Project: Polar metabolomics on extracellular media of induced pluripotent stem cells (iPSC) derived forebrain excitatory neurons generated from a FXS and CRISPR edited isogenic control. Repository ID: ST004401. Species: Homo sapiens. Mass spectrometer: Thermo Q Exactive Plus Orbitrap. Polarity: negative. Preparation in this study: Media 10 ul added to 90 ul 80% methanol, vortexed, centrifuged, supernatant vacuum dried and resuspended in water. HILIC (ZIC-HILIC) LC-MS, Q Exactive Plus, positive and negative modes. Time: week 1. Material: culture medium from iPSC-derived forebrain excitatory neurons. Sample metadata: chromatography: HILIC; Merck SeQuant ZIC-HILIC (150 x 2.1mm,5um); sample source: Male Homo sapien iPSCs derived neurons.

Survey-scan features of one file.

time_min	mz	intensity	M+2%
4.18	148.070	7.8e4	-
4.18	282.111	7.8e4	-
4.18	122.024	7.5e4	-
4.18	124.014	6.5e4	-
4.18	122.966	6.3e4	-
4.18	215.105	6.2e4	-
4.18	125.071	5.9e4	-
4.18	201.041	5.6e4	-
4.18	155.045	5.2e4	-
4.18	107.060	4.9e4	-
4.18	192.089	4.9e4	-
4.18	175.098	4.8e4	-
4.18	124.059	4.7e4	-
4.18	163.025	4.7e4	-
4.18	171.030	4.6e4	-
4.18	163.050	4.0e4	-
4.18	161.035	3.8e4	-
4.18	164.034	3.2e4	-
4.21	162.959	1.3e5	-
4.23	166.051	3.6e4	-
4.23	251.097	3.0e4	-
4.26	88.047	4.8e4	-
4.26	103.039	4.5e4	-
4.26	188.939	3.9e4	-
4.30	143.070	5.1e4	-
4.30	84.044	5.0e4	-
4.30	176.093	4.9e4	-
4.30	94.037	4.7e4	-
4.30	131.090	3.5e4	-
4.33	194.057	5.0e4	-
4.33	74.992	3.8e4	-
4.35	106.036	6.3e4	-
4.35	166.017	6.1e4	-
4.35	79.956	6.0e4	-
4.35	137.940	5.2e4	-
4.35	137.009	4.0e4	-
4.35	147.075	3.4e4	-
4.35	156.066	3.3e4	-
4.35	240.143	3.1e4	-
4.36	281.108	1.2e5	-
